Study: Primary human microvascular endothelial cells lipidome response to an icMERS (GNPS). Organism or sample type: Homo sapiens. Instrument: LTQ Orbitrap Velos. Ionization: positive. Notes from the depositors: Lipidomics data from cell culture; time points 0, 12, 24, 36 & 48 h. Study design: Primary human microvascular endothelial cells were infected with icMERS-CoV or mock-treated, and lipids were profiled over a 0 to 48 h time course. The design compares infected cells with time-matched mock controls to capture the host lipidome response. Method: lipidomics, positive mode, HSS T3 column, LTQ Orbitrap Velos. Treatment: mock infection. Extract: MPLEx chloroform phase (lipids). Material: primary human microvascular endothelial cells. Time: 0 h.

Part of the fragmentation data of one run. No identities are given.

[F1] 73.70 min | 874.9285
575.5609 = 35 | 577.5489 = 24 | 601.5708 = 27 | 801.0471 = 40 | 821.9227 = 133 | 839.9520 = 999 | 856.9607 = 137 | 857.9533 = 249

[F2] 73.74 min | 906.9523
551.4958 = 65 | 577.6522 = 105 | 578.8925 = 23 | 579.5423 = 142 | 604.7465 = 49 | 605.5527 = 999 | 606.5981 = 74 | 607.5886 = 407
633.6032 = 273 | 635.5004 = 108 | 661.6556 = 58 | 663.6265 = 22 | 799.9399 = 25 | 815.8942 = 24 | 818.9943 = 28 | 823.9765 = 26
836.0280 = 31 | 837.9186 = 23 | 841.8804 = 105 | 844.0172 = 36 | 853.9523 = 75 | 856.0001 = 22 | 858.0223 = 24 | 871.2183 = 23
871.9185 = 111 | 888.0117 = 44 | 888.9575 = 211 | 889.8949 = 119

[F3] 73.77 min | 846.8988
793.8956 = 25 | 811.9177 = 83 | 828.9243 = 105 | 829.9242 = 999

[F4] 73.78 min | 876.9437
356.4238 = 23 | 549.6302 = 32 | 575.6167 = 37 | 576.8681 = 32 | 577.6010 = 417 | 579.6737 = 28 | 603.6271 = 206 | 605.5738 = 70
803.0742 = 39 | 823.9569 = 133 | 841.3429 = 71 | 842.0281 = 999 | 859.0303 = 205 | 860.0222 = 618

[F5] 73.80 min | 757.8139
193.2384 = 53 | 281.3082 = 52 | 365.3904 = 57 | 379.4109 = 61 | 393.3896 = 57 | 421.4524 = 64 | 435.4443 = 74 | 449.5042 = 79
463.5584 = 100 | 491.5704 = 77 | 505.5417 = 89 | 519.6304 = 104 | 533.7166 = 67 | 547.6662 = 105 | 561.7446 = 104 | 571.6664 = 49
575.7630 = 85 | 589.6483 = 114 | 603.6592 = 113 | 617.8224 = 87 | 631.7385 = 115 | 645.7715 = 91 | 655.7903 = 46 | 659.7996 = 69
673.8417 = 121 | 687.8173 = 115 | 701.8540 = 53 | 739.8944 = 999

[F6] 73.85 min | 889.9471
217.1662 = 53 | 241.2847 = 46 | 269.3173 = 39 | 283.3163 = 54 | 297.2943 = 34 | 311.3363 = 37 | 353.2216 = 50 | 395.4546 = 49
409.3260 = 41 | 423.6810 = 33 | 522.6400 = 43 | 534.5660 = 54 | 536.5967 = 39 | 550.7061 = 49 | 590.7913 = 135 | 592.6982 = 36
604.7221 = 40 | 605.7978 = 38 | 622.8447 = 61 | 816.0640 = 39 | 817.0314 = 37 | 834.0001 = 70 | 837.0474 = 110 | 854.1746 = 80
855.1202 = 627 | 871.3577 = 189 | 872.0991 = 618 | 873.0060 = 999

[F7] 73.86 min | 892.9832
837.8506 = 85 | 840.0808 = 28 | 857.1700 = 112 | 858.0481 = 117 | 874.4365 = 95 | 875.0851 = 999 | 875.9942 = 84

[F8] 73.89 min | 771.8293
351.3483 = 73 | 365.4024 = 61 | 407.4738 = 63 | 421.4642 = 81 | 435.4972 = 90 | 449.5452 = 83 | 463.4864 = 81 | 477.4949 = 101
491.5698 = 79 | 505.5484 = 94 | 519.5290 = 131 | 533.5921 = 79 | 547.6243 = 105 | 561.6380 = 128 | 575.7905 = 103 | 589.7126 = 122
603.6553 = 143 | 617.6578 = 111 | 631.7419 = 134 | 645.7585 = 135 | 659.8443 = 106 | 673.7960 = 116 | 687.7830 = 140 | 701.7924 = 125
713.7909 = 83 | 715.8428 = 154 | 753.0485 = 62 | 753.9155 = 999

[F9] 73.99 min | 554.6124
99.9500 = 11 | 167.1917 = 13 | 258.9037 = 11 | 266.9795 = 12 | 282.3147 = 31 | 283.3185 = 49 | 284.3227 = 36 | 296.3302 = 76
297.3340 = 107 | 298.3381 = 20 | 300.3252 = 12 | 317.9595 = 14 | 339.3782 = 25 | 356.3885 = 144 | 357.3911 = 547 | 358.3944 = 460
365.2285 = 11 | 424.8831 = 12 | 463.4963 = 13 | 522.5914 = 28 | 535.5992 = 75 | 536.5999 = 31 | 554.6138 = 999

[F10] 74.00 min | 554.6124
357.4372 = 999 | 358.3924 = 795 | 535.6232 = 28

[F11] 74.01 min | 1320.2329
601.6735 = 53 | 630.5895 = 40 | 639.7847 = 44 | 667.7086 = 41 | 681.8817 = 68 | 692.7560 = 67 | 693.9685 = 57 | 694.8256 = 66
708.7089 = 58 | 710.1503 = 56 | 731.0212 = 42 | 736.6779 = 113 | 815.5580 = 40 | 941.3286 = 46 | 996.1399 = 41 | 1042.3120 = 51
1188.5880 = 103 | 1235.5587 = 76 | 1236.6185 = 94 | 1248.3835 = 42 | 1256.4935 = 71 | 1259.2452 = 50 | 1260.3335 = 98 | 1262.3870 = 205
1274.3892 = 55 | 1284.3481 = 110 | 1301.4053 = 57 | 1302.4348 = 999

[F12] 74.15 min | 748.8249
184.1174 = 29 | 328.4005 = 26 | 364.3297 = 41 | 369.4240 = 22 | 370.3639 = 23 | 552.6743 = 162 | 594.5849 = 30 | 605.6938 = 21
618.7587 = 43 | 702.9262 = 50 | 713.1052 = 23 | 713.7516 = 20 | 714.8090 = 24 | 730.8568 = 389 | 731.8445 = 999

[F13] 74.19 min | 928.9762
629.6512 = 36 | 786.0485 = 25 | 869.0801 = 20 | 871.0672 = 25 | 871.9955 = 20 | 873.0212 = 96 | 876.1155 = 33 | 893.1587 = 56
894.0561 = 149 | 910.0253 = 29 | 911.0870 = 419 | 912.0591 = 999

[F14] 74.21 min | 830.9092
184.0398 = 134 | 193.2181 = 51 | 522.6705 = 55 | 550.7241 = 72 | 564.6866 = 38 | 574.7172 = 35 | 578.8160 = 34 | 592.7198 = 62
606.7390 = 44 | 620.7222 = 33 | 648.8215 = 32 | 662.8326 = 37 | 689.7396 = 44 | 690.8681 = 32 | 704.8801 = 48 | 732.8470 = 439
746.9562 = 78 | 756.7850 = 45 | 770.8445 = 33 | 772.9500 = 117 | 774.8331 = 96 | 788.9896 = 99 | 794.9453 = 108 | 795.9209 = 369
796.9604 = 37 | 798.8926 = 62 | 812.9147 = 999 | 813.9428 = 846

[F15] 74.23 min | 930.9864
269.3292 = 25 | 297.2231 = 22 | 311.3594 = 34 | 381.3932 = 23 | 437.2338 = 26 | 577.7802 = 21 | 590.8267 = 28 | 601.6393 = 21
603.5244 = 126 | 605.7096 = 29 | 629.6772 = 30 | 631.6555 = 188 | 632.8328 = 30 | 633.7626 = 31 | 646.8658 = 30 | 657.7890 = 25
659.6515 = 50 | 857.1318 = 24 | 871.0898 = 25 | 875.1099 = 24 | 877.3051 = 22 | 878.1520 = 67 | 884.9137 = 32 | 895.0664 = 110
896.0739 = 457 | 897.1665 = 26 | 913.0226 = 664 | 914.0492 = 999

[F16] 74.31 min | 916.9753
843.0699 = 33 | 863.9908 = 131 | 882.0192 = 999 | 899.0892 = 122 | 900.0593 = 241

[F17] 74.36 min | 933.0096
549.6201 = 20 | 577.6169 = 79 | 603.6392 = 20 | 605.6210 = 126 | 631.5923 = 45 | 633.7371 = 135 | 659.7824 = 69 | 661.6411 = 41
687.8143 = 34 | 857.3207 = 40 | 858.0103 = 42 | 870.1057 = 29 | 872.1080 = 36 | 877.0832 = 21 | 877.9960 = 43 | 880.1265 = 251
896.9281 = 34 | 898.0623 = 778 | 914.1249 = 45 | 915.1055 = 366 | 916.0342 = 999 | 916.6890 = 20

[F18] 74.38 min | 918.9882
594.7116 = 27 | 619.6734 = 35 | 645.6434 = 53 | 647.5915 = 34 | 845.0842 = 24 | 866.0953 = 149 | 883.4222 = 134 | 884.0385 = 999
884.7117 = 21 | 900.1277 = 31 | 901.1085 = 154 | 902.0121 = 586

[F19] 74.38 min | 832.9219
184.0732 = 64 | 282.3149 = 25 | 296.3307 = 27 | 300.3257 = 6 | 324.3615 = 6 | 338.3777 = 8 | 352.3930 = 25 | 479.4841 = 7
506.5641 = 15 | 520.5804 = 147 | 521.5836 = 27 | 524.5756 = 15 | 534.5965 = 31 | 535.5984 = 5 | 548.6115 = 28 | 562.6277 = 29
566.6215 = 6 | 576.6434 = 188 | 577.6471 = 41 | 580.6381 = 17 | 590.6584 = 122 | 591.6626 = 29 | 594.6544 = 14 | 604.6746 = 9
618.6912 = 13 | 814.9099 = 149 | 815.9126 = 53 | 832.9188 = 999

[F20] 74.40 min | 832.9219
184.1296 = 88 | 342.3689 = 79 | 520.6605 = 102 | 576.7591 = 165 | 577.7697 = 64 | 590.8513 = 112 | 591.8776 = 49 | 797.9877 = 52
815.0687 = 878 | 816.0419 = 999

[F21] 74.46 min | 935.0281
879.8553 = 65 | 882.0421 = 29 | 899.1306 = 105 | 900.0593 = 133 | 917.0466 = 999 | 918.0186 = 82

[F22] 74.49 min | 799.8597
407.4585 = 44 | 421.4702 = 45 | 463.5583 = 51 | 477.5375 = 60 | 491.5333 = 66 | 505.5245 = 47 | 519.5360 = 67 | 533.5082 = 63
547.5649 = 62 | 561.6506 = 84 | 575.7361 = 50 | 589.7258 = 95 | 603.6777 = 113 | 617.7654 = 70 | 631.7574 = 73 | 645.7049 = 100
659.8453 = 58 | 667.7692 = 37 | 668.8449 = 45 | 673.8035 = 86 | 687.7451 = 82 | 701.7012 = 57 | 715.7393 = 132 | 729.8243 = 82
743.8176 = 55 | 780.8835 = 46 | 781.8948 = 999 | 782.8939 = 36

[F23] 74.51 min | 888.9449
594.7053 = 45 | 836.1052 = 24 | 853.9915 = 57 | 871.2865 = 127 | 872.0270 = 999

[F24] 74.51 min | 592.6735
592.3032 = 5 | 592.3465 = 6 | 592.3905 = 6 | 592.4340 = 7 | 592.4772 = 7 | 592.5209 = 7 | 592.6751 = 999 | 592.8264 = 6
592.8701 = 7 | 592.9135 = 6 | 592.9570 = 6 | 593.0012 = 5

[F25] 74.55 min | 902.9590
547.6788 = 36 | 566.7067 = 138 | 575.6778 = 48 | 577.6379 = 28 | 590.7596 = 26 | 601.6356 = 55 | 602.7092 = 34 | 603.6141 = 673
604.6781 = 26 | 605.5584 = 57 | 629.6906 = 41 | 631.7979 = 29 | 646.7525 = 24 | 789.9946 = 29 | 814.8942 = 34 | 842.8296 = 24
844.9192 = 62 | 847.0740 = 34 | 849.9867 = 73 | 853.0653 = 41 | 857.0531 = 28 | 867.2150 = 125 | 868.0688 = 489 | 883.9937 = 41
884.9772 = 506 | 885.9665 = 999

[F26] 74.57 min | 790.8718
328.3456 = 46 | 534.7462 = 43 | 535.6606 = 25 | 552.6165 = 47 | 592.7316 = 235 | 605.6069 = 324 | 745.0772 = 32 | 756.0115 = 35
756.9473 = 26 | 772.4564 = 107 | 773.2327 = 355 | 774.0330 = 999

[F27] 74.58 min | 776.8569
296.3234 = 29 | 300.3416 = 192 | 356.3888 = 89 | 580.7258 = 20 | 730.8972 = 21 | 758.1506 = 32 | 759.1362 = 308 | 759.9146 = 999

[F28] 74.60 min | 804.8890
95.0843 = 23 | 97.1011 = 45 | 109.1003 = 27 | 123.1168 = 27 | 184.0731 = 364 | 272.2954 = 45 | 280.2996 = 28 | 282.3151 = 130
296.3299 = 51 | 298.3092 = 117 | 299.3168 = 25 | 300.3256 = 999 | 301.3302 = 29 | 328.3564 = 62 | 338.3779 = 120 | 356.3881 = 174
647.5374 = 22 | 694.6343 = 22 | 786.8654 = 20 | 804.8890 = 797

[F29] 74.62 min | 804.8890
300.3007 = 171 | 338.4147 = 24 | 356.3125 = 38 | 505.5964 = 20 | 548.6779 = 33 | 758.9460 = 24 | 786.1838 = 55 | 787.7094 = 999
804.8981 = 339

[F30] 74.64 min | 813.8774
184.0513 = 58 | 393.3973 = 72 | 421.4131 = 80 | 435.4376 = 61 | 463.5103 = 72 | 477.4695 = 67 | 491.4816 = 72 | 505.5103 = 87
519.5995 = 90 | 533.5802 = 90 | 547.5776 = 94 | 561.6752 = 76 | 575.7404 = 89 | 589.7252 = 99 | 603.7252 = 92 | 617.6912 = 70
631.7043 = 87 | 645.7494 = 115 | 659.7715 = 111 | 673.7621 = 122 | 687.8328 = 101 | 701.8552 = 94 | 715.7307 = 134 | 729.8342 = 101
743.8181 = 111 | 755.9177 = 62 | 757.8124 = 135 | 795.9119 = 999

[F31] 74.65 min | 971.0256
702.8157 = 20 | 828.0845 = 55 | 884.9925 = 22 | 887.0463 = 29 | 911.2093 = 47 | 912.1434 = 24 | 913.1422 = 54 | 914.4827 = 35
915.1234 = 160 | 925.1818 = 54 | 929.1056 = 31 | 935.0441 = 115 | 936.0485 = 126 | 939.1738 = 48 | 941.1579 = 41 | 943.1703 = 29
951.4789 = 20 | 953.0992 = 999 | 954.0419 = 230

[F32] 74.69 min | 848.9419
534.5977 = 39 | 535.6004 = 79 | 536.6043 = 22 | 563.6320 = 11 | 577.6484 = 10 | 590.6601 = 58 | 591.6636 = 156 | 592.6670 = 45
595.6583 = 13 | 829.9305 = 101 | 830.9348 = 48 | 846.9402 = 11 | 848.9420 = 999

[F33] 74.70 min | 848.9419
534.7428 = 82 | 535.8149 = 164 | 590.9432 = 170 | 591.8722 = 338 | 829.5483 = 59 | 830.1626 = 999

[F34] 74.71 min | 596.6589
357.4192 = 999 | 358.4091 = 685

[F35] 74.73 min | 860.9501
169.1799 = 26 | 184.0693 = 21 | 197.2153 = 28 | 211.1538 = 30 | 239.2194 = 27 | 370.3741 = 90 | 548.7505 = 22 | 576.5388 = 40
577.7474 = 22 | 579.9100 = 21 | 826.1423 = 25 | 842.0802 = 85 | 843.4482 = 740 | 844.0656 = 999

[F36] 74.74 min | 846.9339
534.5975 = 39 | 535.6002 = 15 | 562.6284 = 6 | 590.6596 = 71 | 591.6634 = 30 | 594.6547 = 7 | 828.9271 = 38 | 829.9297 = 24
846.9362 = 999

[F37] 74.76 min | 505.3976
106.8757 = 845 | 113.0334 = 899 | 125.9997 = 946 | 140.0927 = 857 | 269.2618 = 976 | 273.2892 = 809 | 329.3622 = 857 | 435.7127 = 824
442.9238 = 999

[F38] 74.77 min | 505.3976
109.1147 = 58 | 111.0725 = 86 | 151.1904 = 84 | 193.2272 = 76 | 207.1943 = 45 | 212.2489 = 50 | 259.1210 = 43 | 263.2881 = 30
281.2813 = 37 | 282.2339 = 41 | 291.2304 = 41 | 292.8911 = 30 | 323.1283 = 51 | 365.3244 = 71 | 366.3789 = 59 | 390.2305 = 41
393.2020 = 89 | 407.4868 = 66 | 411.7558 = 35 | 429.4832 = 39 | 446.1198 = 53 | 461.0169 = 39 | 463.3486 = 70 | 473.5507 = 55
477.8056 = 60 | 487.4853 = 999 | 488.3377 = 281 | 496.9016 = 63

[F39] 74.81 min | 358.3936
302.2684 = 28 | 339.3909 = 841 | 340.4049 = 999

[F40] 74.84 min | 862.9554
356.4009 = 105 | 371.3845 = 28 | 372.4183 = 39 | 563.6262 = 41 | 591.6644 = 29 | 843.9985 = 126 | 845.1627 = 427 | 846.0132 = 999

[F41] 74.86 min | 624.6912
300.3255 = 350 | 301.3289 = 679 | 302.3322 = 305 | 328.3583 = 34 | 329.3585 = 72 | 330.3619 = 38 | 338.3778 = 498 | 339.3808 = 999
340.3842 = 585 | 358.0931 = 21 | 410.4635 = 36 | 451.5072 = 28 | 452.5085 = 46 | 466.5237 = 30 | 493.5572 = 47 | 494.5552 = 100
512.5696 = 26 | 535.5984 = 65 | 536.6036 = 231 | 578.6523 = 36 | 624.6990 = 539

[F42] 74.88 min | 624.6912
301.3501 = 999 | 302.3449 = 441 | 329.3956 = 26 | 339.4098 = 140 | 340.3920 = 31 | 493.5963 = 33 | 535.6781 = 46 | 536.7373 = 28

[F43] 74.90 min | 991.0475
551.6385 = 51 | 577.5255 = 223 | 579.6279 = 635 | 591.6236 = 24 | 605.5702 = 425 | 607.6005 = 68 | 633.5411 = 27 | 635.6496 = 31
661.6484 = 78 | 663.6525 = 161 | 689.6969 = 999 | 690.7444 = 23 | 691.7009 = 478 | 703.7823 = 39 | 717.7334 = 601 | 719.7623 = 28
731.7908 = 24 | 745.7703 = 26 | 926.1063 = 36 | 937.9933 = 24 | 973.0244 = 66 | 974.0357 = 144 | 991.0608 = 145

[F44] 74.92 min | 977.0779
577.5933 = 31 | 591.5527 = 26 | 675.7294 = 31 | 677.7324 = 70 | 689.6856 = 29 | 691.6718 = 43 | 703.7341 = 58 | 705.6769 = 78
719.8088 = 20 | 920.9807 = 31 | 921.8790 = 191 | 924.0841 = 29 | 928.0363 = 30 | 941.0591 = 101 | 942.0827 = 102 | 958.2050 = 41
959.1001 = 999 | 960.0540 = 88

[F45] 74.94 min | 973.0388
282.1418 = 33 | 323.3436 = 67 | 337.4041 = 40 | 340.2419 = 41 | 534.6324 = 37 | 632.5834 = 34 | 650.8364 = 96 | 664.7398 = 307
704.7799 = 161 | 748.8783 = 40 | 817.9686 = 39 | 846.9981 = 40 | 889.1814 = 42 | 899.2063 = 55 | 900.0631 = 41 | 911.0253 = 40
912.9732 = 83 | 915.1277 = 50 | 916.9086 = 139 | 920.1738 = 103 | 931.1984 = 47 | 937.0067 = 162 | 938.0992 = 861 | 939.1900 = 58
945.3137 = 96 | 955.1008 = 999 | 956.0702 = 677 | 964.5156 = 74

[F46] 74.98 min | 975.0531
217.1750 = 43 | 593.6362 = 25 | 650.6855 = 28 | 663.0648 = 25 | 667.0180 = 53 | 675.7006 = 36 | 701.8367 = 41 | 706.4209 = 37
742.4086 = 24 | 878.0111 = 25 | 887.2360 = 26 | 899.1407 = 121 | 901.0664 = 48 | 905.0729 = 31 | 914.8806 = 27 | 917.1832 = 40
918.4113 = 44 | 919.1227 = 177 | 919.9977 = 46 | 922.0428 = 202 | 929.2133 = 25 | 939.1783 = 107 | 940.0985 = 479 | 940.9131 = 34
944.0485 = 32 | 944.8924 = 29 | 957.1130 = 757 | 958.1454 = 999

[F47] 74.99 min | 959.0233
885.1070 = 24 | 906.1075 = 140 | 924.0931 = 999 | 941.2386 = 90 | 942.1332 = 259

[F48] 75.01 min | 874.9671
300.2863 = 49 | 328.3118 = 34 | 522.7281 = 52 | 523.8076 = 30 | 552.8204 = 24 | 562.9322 = 33 | 575.5500 = 153 | 576.5850 = 23
577.5834 = 47 | 578.8271 = 82 | 579.7678 = 68 | 590.7765 = 51 | 601.6877 = 72 | 603.6248 = 35 | 605.7181 = 22 | 618.8079 = 36
689.8210 = 42 | 777.0273 = 60 | 838.9282 = 27 | 840.0909 = 89 | 841.0591 = 21 | 856.3243 = 95 | 857.2676 = 581 | 858.0663 = 999

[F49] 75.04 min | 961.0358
661.7226 = 24 | 687.7576 = 25 | 887.1475 = 24 | 908.1873 = 154 | 925.1890 = 55 | 926.1009 = 999 | 926.7795 = 20 | 943.2582 = 130
944.0865 = 605

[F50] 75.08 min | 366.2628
170.1140 = 31 | 172.1869 = 33 | 180.1304 = 36 | 197.1962 = 52 | 222.2598 = 73 | 231.1552 = 30 | 235.2395 = 44 | 239.2728 = 54
243.1504 = 59 | 254.2361 = 96 | 255.2668 = 60 | 264.2914 = 74 | 279.2509 = 63 | 282.2489 = 170 | 309.0417 = 999 | 311.3312 = 225
320.3563 = 307 | 321.3829 = 52 | 322.3611 = 119 | 323.1625 = 137 | 324.3586 = 61 | 325.3242 = 49 | 334.3070 = 28 | 335.2799 = 56
339.2563 = 97 | 340.1124 = 391 | 348.2638 = 353 | 349.4281 = 349

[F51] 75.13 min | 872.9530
340.3425 = 23 | 522.6681 = 21 | 575.5603 = 26 | 578.7019 = 57 | 599.5215 = 23 | 606.6904 = 35 | 616.6575 = 21 | 687.6627 = 68
690.7432 = 21 | 732.8413 = 23 | 746.6580 = 25 | 774.8597 = 164 | 788.9629 = 39 | 812.9824 = 26 | 814.9276 = 27 | 816.8920 = 23
836.9716 = 56 | 838.0048 = 127 | 838.8930 = 44 | 844.9600 = 27 | 854.9668 = 607 | 855.9495 = 999
